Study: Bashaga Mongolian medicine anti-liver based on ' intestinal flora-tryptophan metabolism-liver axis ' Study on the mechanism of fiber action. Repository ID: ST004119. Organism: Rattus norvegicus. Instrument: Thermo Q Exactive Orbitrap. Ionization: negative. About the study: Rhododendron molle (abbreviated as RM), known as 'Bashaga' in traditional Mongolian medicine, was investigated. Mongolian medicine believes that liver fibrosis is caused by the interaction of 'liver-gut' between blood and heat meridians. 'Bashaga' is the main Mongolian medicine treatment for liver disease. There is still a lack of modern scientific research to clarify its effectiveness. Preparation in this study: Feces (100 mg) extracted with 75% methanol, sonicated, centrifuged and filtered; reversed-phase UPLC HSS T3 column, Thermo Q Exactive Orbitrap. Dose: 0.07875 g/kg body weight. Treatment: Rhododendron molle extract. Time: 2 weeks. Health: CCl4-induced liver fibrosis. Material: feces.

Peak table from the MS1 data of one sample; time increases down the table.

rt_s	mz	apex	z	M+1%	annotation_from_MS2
338	805.559	3.0e6	1	54
338	449.327	1.6e6	1	26
338	867.530	1.6e6	1	66
338	596.323	1.4e6	1	32
338	409.296	1.4e6	-	-
338	485.291	1.2e6	-	-
338	926.483	1.1e6	1	72
338	493.354	9.5e5	1	20
338	461.292	8.9e5	1	24
338	447.312	8.5e5	-	-
338	553.284	8.4e5	1	19
338	545.279	6.9e5	-	-
338	461.327	6.7e5	-	-
338	325.184	6.6e5	-	-
338	865.618	6.3e5	1	52
338	265.148	6.1e5	-	-
338	427.261	6.0e5	-	-
340	359.190	4.8e7	1	18
340	315.254	9.2e6	1	17
340	537.216	4.7e6	1	27
340	499.306	3.0e6	1	37
340	497.294	2.1e6	1	27
340	521.243	1.8e6	1	22
340	293.179	1.7e6	1	21
340	477.322	1.5e6	1	31
340	721.429	1.4e6	1	40
340	475.247	1.4e6	-	-
340	497.349	1.3e6	1	27
340	551.304	1.1e6	1	36
340	463.307	1.1e6	-	-
340	371.950	1.1e6	-	-
340	535.273	1.1e6	-	-
340	538.353	9.9e5	-	-
340	519.333	9.4e5	1	23
340	799.572	9.0e5	-	-
340	423.185	6.9e5	-	-
340	539.358	6.7e5	-	-
340	491.338	6.4e5	1	26
342	407.280	5.8e6	1	24
342	165.018	2.4e6	-	-
342	257.176	1.6e6	1	7
342	393.195	1.4e6	-	-
342	593.334	9.9e5	1	46
342	381.172	9.3e5	1	15
342	121.028	8.1e5	-	-
342	503.339	7.1e5	-	-
342	491.301	6.1e5	-	-
344	537.289	1.4e7	1	31
344	486.318	2.0e6	1	26
344	448.306	7.2e5	-	-
346	471.311	1.0e7	1	34
346	553.320	1.1e6	1	38
348	595.350	4.6e7	1	36
348	658.345	4.2e6	1	39
348	146.965	3.7e6	-	-
348	617.331	2.8e6	1	38
348	172.829	1.7e6	1	10
348	781.561	1.3e6	1	55
348	631.327	1.1e6	1	47
348	132.867	7.1e5	-	-
348	593.130	6.4e5	1	27
348	622.266	6.1e5	-	-
348	680.328	6.0e5	-	-
351	504.369	2.5e6	1	32
351	495.333	6.5e5	-	-
353	538.354	1.5e6	1	43
353	349.215	9.4e5	-	-
355	407.280	3.4e6	1	24
355	519.278	8.2e5	1	25
355	309.171	8.0e5	-	-
355	617.369	7.3e5	1	33
357	499.306	1.2e7	1	31
357	457.257	1.4e6	1	26
359	435.275	2.7e7	1	29
359	389.270	1.5e7	1	26
359	293.176	3.7e6	1	17
359	473.327	2.7e6	1	29
359	779.546	9.2e5	1	52
359	236.105	8.3e5	1	15
359	425.246	6.8e5	1	27
361	143.864	1.6e6	-	-
361	311.223	8.2e5	1	19
361	554.348	7.2e5	1	39
361	195.905	6.0e5	-	-
363	313.238	3.6e6	1	19
363	465.322	1.1e6	1	29
366	485.327	7.1e6	1	34
366	415.318	1.0e6	1	23
366	580.328	8.6e5	1	34
368	482.287	1.0e6	1	18
368	363.254	6.6e5	-	-
368	501.323	6.6e5	1	26
370	437.291	5.7e6	1	29
370	187.860	3.0e6	-	-
370	459.273	2.6e6	1	32
370	495.278	9.6e5	1	31
372	309.171	3.8e6	1	19
372	141.867	2.5e6	-	-
372	449.327	1.7e6	1	25
372	495.333	6.1e5	1	36
374	170.832	3.2e6	-	-
374	168.835	2.1e6	-	-
374	505.354	1.1e6	1	35
374	497.349	9.6e5	1	30
374	558.305	9.6e5	1	28
374	521.243	7.3e5	1	30
374	174.828	6.7e5	-	-
376	391.285	1.1e8	1	27
376	473.327	2.7e7	1	32
376	783.577	1.3e7	1	55
376	315.254	7.2e6	1	17
376	645.494	2.6e6	-	-
376	805.559	2.2e6	1	50
376	160.841	2.2e6	-	-
376	162.838	2.2e6	-	-
376	427.262	1.8e6	1	25
376	536.323	1.8e6	1	32
376	424.247	1.5e6	1	21
376	491.210	1.2e6	1	27
376	541.314	8.4e5	1	29
376	132.867	7.9e5	-	-
376	865.618	7.0e5	-	-
376	164.835	6.9e5	-	-
378	487.343	3.4e6	1	31
381	455.316	7.4e5	1	25
383	485.327	5.0e6	1	32
383	189.857	2.1e6	-	-
383	377.270	1.7e6	1	28
385	168.886	1.1e6	-	-
385	146.937	9.1e5	-	-
385	216.876	7.6e5	-	-
385	507.332	6.1e5	1	28
385	407.328	6.0e5	1	28
387	214.879	2.3e6	-	-
387	580.328	6.9e5	1	41
389	321.207	2.7e6	1	20
389	596.323	1.1e6	1	38
389	469.296	6.5e5	1	35
394	195.138	2.1e6	1	14
394	305.176	1.3e6	1	19
394	311.223	1.1e6	1	18
396	239.129	2.2e6	1	16
396	523.309	1.7e6	1	29
396	116.927	8.3e5	-	-
400	503.338	1.1e6	1	33
400	447.312	8.4e5	1	33
402	313.238	3.1e6	1	22
402	455.317	1.4e6	1	29
407	438.262	4.5e6	1	22
407	301.238	6.9e5	1	17
409	457.332	4.2e7	1	31
409	389.270	7.8e6	1	27
409	525.320	2.4e6	1	32
409	483.273	1.1e6	1	21
409	603.262	7.3e5	1	26
409	847.608	6.9e5	1	52
409	435.275	6.3e5	1	32
411	535.273	9.4e6	1	33
411	471.311	7.0e6	1	30
413	487.343	1.8e6	1	34
413	505.354	1.6e6	1	28
419	241.899	1.4e6	-	-
419	122.893	1.2e6	-	-
419	195.905	7.5e5	-	-
419	190.928	6.0e5	-	-
422	279.233	1.2e6	1	19
422	243.899	1.0e6	-	-
422	146.938	7.3e5	-	-
424	315.254	1.7e6	1	19
424	335.223	8.4e5	1	22
426	479.301	7.0e6	1	28
426	433.296	3.3e6	1	29
426	453.301	2.1e6	1	31
426	197.807	1.9e6	-	-
426	195.810	1.5e6	-	-
426	199.804	8.9e5	-	-
428	285.207	1.9e6	-	-
430	825.588	1.4e6	-	-
432	849.624	2.0e7	1	51
432	459.273	6.2e6	1	36
432	449.327	5.6e6	1	39
432	457.332	4.3e6	1	37
432	391.264	3.9e6	-	-
432	485.327	2.3e6	1	32
432	293.179	2.3e6	1	8
432	391.320	1.4e6	-	-
432	476.278	1.4e6	-	-
432	841.619	1.1e6	-	-
432	641.463	9.4e5	-	-
432	873.546	6.9e5	-	-
432	135.970	6.8e5	-	-
434	391.285	6.5e8	1	26
434	783.577	3.8e8	1	52
434	307.191	5.4e7	1	20
434	437.291	4.1e7	1	28
434	805.559	2.6e7	1	54	C48H78NaO8-
434	491.210	1.3e7	1	39
434	427.262	1.2e7	1	25
434	521.294	9.7e6	1	38
434	837.494	8.5e6	1	45
